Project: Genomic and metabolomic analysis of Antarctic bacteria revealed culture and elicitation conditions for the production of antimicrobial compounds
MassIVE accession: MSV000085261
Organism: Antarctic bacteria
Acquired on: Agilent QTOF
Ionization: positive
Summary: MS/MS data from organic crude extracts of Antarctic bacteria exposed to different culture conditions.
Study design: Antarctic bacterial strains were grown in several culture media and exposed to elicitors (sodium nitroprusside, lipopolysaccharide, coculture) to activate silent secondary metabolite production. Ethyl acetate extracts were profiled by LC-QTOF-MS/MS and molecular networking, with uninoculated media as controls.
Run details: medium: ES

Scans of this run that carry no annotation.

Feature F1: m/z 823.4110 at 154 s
mz <- c(423.026, 146.994, 424.015, 97.060, 569.022, 369.002, 101.015, 224.957, 152.006, 174.050, 241.999, 111.003, 214.062, 143.924, 425.043, 329.058, 168.006, 477.049, 769.039, 192.019, 248.958, 571.022, 95.046, 642.052, 751.008, 551.010, 623.062, 752.023, 751.699, 695.376, 751.046, 625.062, 770.018, 129.001, 147.975, 624.061)
abundance <- c(100, 94, 87, 76, 59, 53, 46, 42, 40, 40, 38, 31, 28, 28, 27, 26, 22, 22, 21, 21, 17, 17, 16, 15, 15, 14, 14, 13, 12, 11, 11, 10, 9, 7, 6, 4)

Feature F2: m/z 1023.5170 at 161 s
mz <- c(1023.518, 423.196, 823.408, 623.303, 85.100, 366.155, 969.467, 570.262, 951.453, 169.042, 571.256, 825.389, 952.472, 677.346, 129.054, 769.364, 625.309, 569.261, 970.449, 824.386, 369.144, 941.536, 155.105, 175.128, 624.305, 424.415, 477.243)
abundance <- c(100, 3, 2, 2, 2, 2, 1, 1, 1, 1, 1, 1, 1, 1, 1, 1, 1, 1, 1, 1, 1, 1, 1, 1, 1, 1, 1)

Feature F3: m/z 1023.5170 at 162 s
mz <- c(1023.518, 951.442, 371.152, 952.454, 552.250, 111.044, 111.989, 569.255, 423.201, 877.437, 624.302, 824.411, 348.118, 879.453, 431.979, 529.244, 771.368, 823.391, 623.315, 265.088, 969.440, 1021.954, 953.447, 769.341)
abundance <- c(100, 2, 2, 1, 1, 1, 1, 1, 1, 1, 1, 1, 1, 1, 1, 1, 1, 1, 1, 1, 1, 1, 1, 1)

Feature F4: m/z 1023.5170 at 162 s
mz <- c(1023.515, 623.292, 174.133, 81.070, 823.409, 423.201, 971.437, 198.127, 824.388, 677.342, 289.160, 569.253, 951.467, 877.455, 952.454, 953.460, 696.352, 425.215, 969.467, 154.114, 678.328, 210.085, 271.283, 769.379, 823.472, 769.341, 967.732, 970.467, 272.206, 495.259, 542.122, 969.670)
abundance <- c(100, 3, 2, 2, 2, 2, 2, 1, 1, 1, 1, 1, 1, 1, 1, 1, 1, 1, 1, 1, 1, 1, 1, 1, 1, 1, 1, 1, 1, 1, 1, 1)

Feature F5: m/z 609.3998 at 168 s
mz <- c(57.070, 184.105, 70.062, 71.048, 85.026, 72.087, 339.319, 264.124, 423.228, 522.285, 554.451, 235.129, 307.209)
abundance <- c(100, 51, 46, 40, 20, 19, 18, 15, 9, 9, 9, 6, 5)

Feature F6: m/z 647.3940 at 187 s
mz <- c(93.068, 69.033, 87.089, 106.075, 70.062, 147.118, 105.068, 125.056, 57.070, 88.079, 287.153, 115.083, 156.082, 116.068)
abundance <- c(100, 78, 52, 42, 31, 30, 28, 26, 19, 16, 16, 16, 13, 10)
